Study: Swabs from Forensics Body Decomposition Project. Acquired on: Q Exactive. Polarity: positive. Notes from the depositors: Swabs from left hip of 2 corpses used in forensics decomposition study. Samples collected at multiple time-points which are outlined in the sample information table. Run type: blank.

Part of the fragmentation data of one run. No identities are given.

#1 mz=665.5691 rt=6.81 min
665.569	803
644.589	64
643.588	210
407.301	36
392.308	35
391.305	234
172.014	40
171.014	1000
155.019	216
153.003	114
137.008	20

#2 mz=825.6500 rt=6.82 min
825.656	1000
820.345	15
655.502	13
598.900	13
361.073	13
337.943	12
329.245	13
287.821	13
221.788	12
200.239	18
182.144	14
100.939	10

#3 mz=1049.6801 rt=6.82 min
1049.677	1000
753.468	89
438.974	83
295.835	104

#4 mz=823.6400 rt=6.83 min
823.644	1000
424.039	12
298.190	11
228.877	13
200.240	61
200.224	13
146.183	11
83.068	10

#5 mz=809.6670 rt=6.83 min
809.665	1000

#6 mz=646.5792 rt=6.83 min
201.243	249
200.237	1000
153.932	55
105.868	61
104.931	52
98.985	415

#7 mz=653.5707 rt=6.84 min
653.572	1000
270.319	46
200.240	17
187.029	19
186.030	92
185.029	793
173.012	17
172.016	47
171.014	444
169.035	222
167.021	125
155.019	89
153.005	59
151.025	19

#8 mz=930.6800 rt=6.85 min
930.674	1000
477.209	52
270.319	249
253.980	50
216.124	44
121.992	50
117.989	50
112.134	50
101.902	45

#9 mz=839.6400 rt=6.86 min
839.635	1000
621.219	29
344.427	35
169.933	25
163.963	31
79.992	25

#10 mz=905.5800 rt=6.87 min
905.580	1000
760.054	7
717.745	7
517.295	6
359.035	23
355.075	12
245.769	6
153.963	6
130.011	6
114.924	5
91.059	9

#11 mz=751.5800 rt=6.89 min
751.587	1000
749.013	31
650.955	32
412.065	29
312.208	36
124.884	26
91.923	31
89.062	26
80.896	24
79.934	26

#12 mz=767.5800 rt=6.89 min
767.583	1000
554.309	67
332.761	71
329.246	70
257.227	58
229.005	375
214.989	238
213.008	110
210.973	59
198.993	79
159.077	59

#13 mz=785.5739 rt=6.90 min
785.575	1000
311.895	10
247.014	14
240.792	9
230.004	11
229.005	71
214.988	11
210.269	9
199.862	9

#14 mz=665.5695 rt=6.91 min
665.569	813
644.590	47
643.587	157
407.301	39
392.305	22
391.305	193
172.013	47
171.014	1000
155.019	208
153.003	119

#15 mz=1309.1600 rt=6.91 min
667.572	234
666.572	700
666.467	23
665.569	1000

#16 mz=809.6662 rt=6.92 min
809.665	1000
229.004	5

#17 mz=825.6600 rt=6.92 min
825.657	1000
441.374	13
284.919	14
128.883	12
104.982	10
96.947	12

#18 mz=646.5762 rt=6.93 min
458.724	32
201.244	120
200.240	1000
183.827	26
151.851	30
98.986	169
94.938	33
93.017	28
90.101	24

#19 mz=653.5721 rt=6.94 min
653.572	1000
270.320	73
200.240	20
187.029	18
186.033	87
185.030	741
172.016	20
171.014	365
170.038	19
169.035	199
167.019	123
155.019	97
153.005	50

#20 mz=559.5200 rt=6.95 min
559.517	1000
335.096	26
312.339	7
281.027	13
280.032	19
279.027	154
255.060	10
224.962	8
223.971	6
222.965	81
204.956	14
130.161	9
128.923	7

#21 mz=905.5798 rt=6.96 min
905.581	1000
883.415	7
719.641	8
355.075	14
259.198	8
212.829	6
200.239	6

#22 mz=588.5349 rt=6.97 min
588.534	1000
377.214	15
226.955	14
224.811	15
200.240	57
170.941	13
130.161	69
89.078	12

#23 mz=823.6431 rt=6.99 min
823.645	1000
465.296	13
435.236	14
288.005	14
200.217	13
93.038	13

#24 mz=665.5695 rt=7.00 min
665.569	839
644.587	53
643.587	187
407.301	47
392.307	38
391.305	215
172.014	39
171.014	1000
155.019	238
153.003	115
137.008	22

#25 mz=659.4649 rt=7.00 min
659.463	1000
644.599	11
643.587	101
628.215	7
492.285	10
491.284	31
420.265	11
419.256	56
407.308	8
391.307	45
389.302	6
337.214	9
336.213	22
214.099	10
200.239	8
171.014	204
155.019	48
153.005	26
140.025	5
89.061	18

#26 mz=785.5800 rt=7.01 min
785.575	1000
685.622	10
559.310	11
539.597	10
247.014	20
230.004	15
229.005	55
213.010	23
200.240	86
147.117	12
124.088	12

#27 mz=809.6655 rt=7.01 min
809.665	1000

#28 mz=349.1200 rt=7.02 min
333.263	54
305.271	90
305.212	45
223.746	42
213.014	50
199.049	140
179.094	93
174.074	79
173.068	1000
151.099	447
133.087	56
95.067	40
93.884	45
89.061	407
87.923	40
85.103	171

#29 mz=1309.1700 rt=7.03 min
668.586	28
667.571	267
666.571	729
666.466	23
665.569	1000
665.405	28

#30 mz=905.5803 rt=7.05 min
905.581	1000
423.502	6
380.899	6
276.188	7
276.146	6
239.097	6
221.994	6
91.058	6
87.000	6

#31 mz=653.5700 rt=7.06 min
653.572	1000
419.305	24
270.315	90
200.239	32
186.033	87
185.030	777
172.016	17
171.014	430
169.037	238
167.019	131
155.019	103
153.005	71
151.025	24

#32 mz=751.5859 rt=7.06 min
751.588	1000
735.808	30
695.784	32
578.577	32
116.016	33

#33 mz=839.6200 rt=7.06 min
392.112	909
335.021	948
285.884	1000
205.977	898
172.180	864
108.936	835

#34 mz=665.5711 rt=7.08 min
665.569	882
644.588	45
643.588	156
407.300	38
392.307	22
391.305	186
172.014	44
171.014	1000
155.019	195
153.003	119
137.008	20

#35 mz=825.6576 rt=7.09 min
825.657	1000
132.964	13
97.019	15

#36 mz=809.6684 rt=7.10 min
809.665	1000

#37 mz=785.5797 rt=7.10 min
785.575	1000
541.255	12
320.673	11
247.015	16
230.004	16
229.005	75
200.240	13
124.088	13

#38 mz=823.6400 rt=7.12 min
823.644	1000
656.532	15
632.401	13
617.830	13
520.242	13
218.066	13
197.133	13
96.889	11

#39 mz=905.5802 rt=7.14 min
905.581	1000
869.730	8
359.035	6
337.741	6
329.245	19
91.059	7

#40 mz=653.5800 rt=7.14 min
653.572	1000
419.306	19
407.307	20
271.322	15
270.316	114
200.240	69
187.028	18
186.033	117
185.029	749
172.017	28
171.014	428
169.037	159
167.021	111
155.021	106
153.005	54
151.025	20

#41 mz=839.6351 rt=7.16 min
839.639	1000
631.361	37
227.846	36

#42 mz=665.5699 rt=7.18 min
665.569	933
644.591	30
643.588	150
407.300	34
392.309	23
391.306	179
200.237	23
172.993	22
172.013	48
171.014	1000
155.019	210
153.003	127

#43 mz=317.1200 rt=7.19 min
317.120	1000
281.840	6
255.988	6
225.150	6
181.951	6
148.938	8
137.979	5
118.087	9
90.978	23
82.946	41
80.949	104

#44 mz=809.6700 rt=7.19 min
809.666	1000

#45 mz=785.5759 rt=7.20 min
785.575	1000
650.222	14
501.828	11
342.212	12
330.991	12
229.001	78
215.989	12
214.988	14
213.009	12
170.181	12
124.088	13

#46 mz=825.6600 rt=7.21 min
825.658	1000
776.277	13
284.684	11
249.133	12
188.795	10

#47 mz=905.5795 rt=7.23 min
905.580	1000
869.741	9
514.385	6
508.037	5
387.752	6
329.247	7
216.879	6
203.860	5
200.240	7
90.978	9

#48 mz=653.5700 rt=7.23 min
653.572	1000
299.976	17
297.023	17
271.321	31
270.316	180
239.117	19
200.240	78
186.033	29
185.029	769
172.017	23
171.014	436
169.035	193
167.022	159
156.021	18
155.019	125
153.004	32
130.160	18
123.117	17

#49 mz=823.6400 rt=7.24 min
823.644	1000
620.435	22
558.898	16
500.443	19
228.809	19
167.155	16
156.958	15
102.045	17

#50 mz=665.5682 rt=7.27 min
665.569	841
644.588	39
643.587	136
407.301	34
392.307	27
391.305	171
172.013	45
171.014	1000
155.019	227
153.003	117
90.977	20

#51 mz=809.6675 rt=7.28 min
809.666	1000
809.458	28

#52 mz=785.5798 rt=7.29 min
785.574	1000
700.823	16
482.483	14
270.010	14
230.004	13
229.005	63
213.009	17
210.778	16
203.181	15
189.801	12
90.977	12

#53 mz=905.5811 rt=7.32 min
905.581	1000
886.061	10
553.048	9
515.062	10
448.957	7
436.032	7
284.161	8
90.978	6

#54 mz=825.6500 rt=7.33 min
825.656	1000
504.568	12
495.376	16
483.685	12
425.117	11
226.954	14
220.909	13
200.239	17

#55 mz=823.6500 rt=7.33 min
823.644	1000
755.744	16
620.430	36
383.079	12
205.108	14
196.198	11
75.076	11

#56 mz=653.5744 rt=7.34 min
653.571	1000
401.292	16
271.322	51
270.315	279
200.240	57
186.031	89
185.029	766
172.015	16
171.014	427
170.037	21
169.035	199
167.019	130
155.021	85
153.005	23
151.026	18

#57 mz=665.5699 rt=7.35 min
665.569	750
644.588	56
643.587	154
407.301	33
392.307	26
391.306	185
226.951	32
172.993	23
172.013	51
171.014	1000
155.019	230
153.003	113
90.977	24

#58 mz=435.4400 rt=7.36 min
301.217	24
270.315	44
201.240	137
200.237	1000
98.985	122

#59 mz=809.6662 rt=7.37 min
809.665	1000
301.214	6

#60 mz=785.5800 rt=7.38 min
785.574	1000
767.708	16
691.052	14
644.057	15
517.387	13
402.382	14
324.058	15
276.797	15
247.014	18
239.222	12
229.005	62
214.988	15
200.239	22
91.895	11
77.957	11

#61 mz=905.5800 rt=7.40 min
905.581	1000
753.974	8
540.013	7
329.250	8
242.286	9
226.954	25
221.261	7
200.240	9

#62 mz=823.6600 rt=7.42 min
620.437	1000
222.787	691
132.943	574

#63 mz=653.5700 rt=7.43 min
653.572	1000
468.099	14
389.291	15
271.322	46
270.315	347
207.089	15
200.240	55
189.181	15
186.033	68
185.030	594
172.016	26
171.014	422
169.035	179
167.019	99
155.019	91
153.006	70
137.134	13
83.086	13
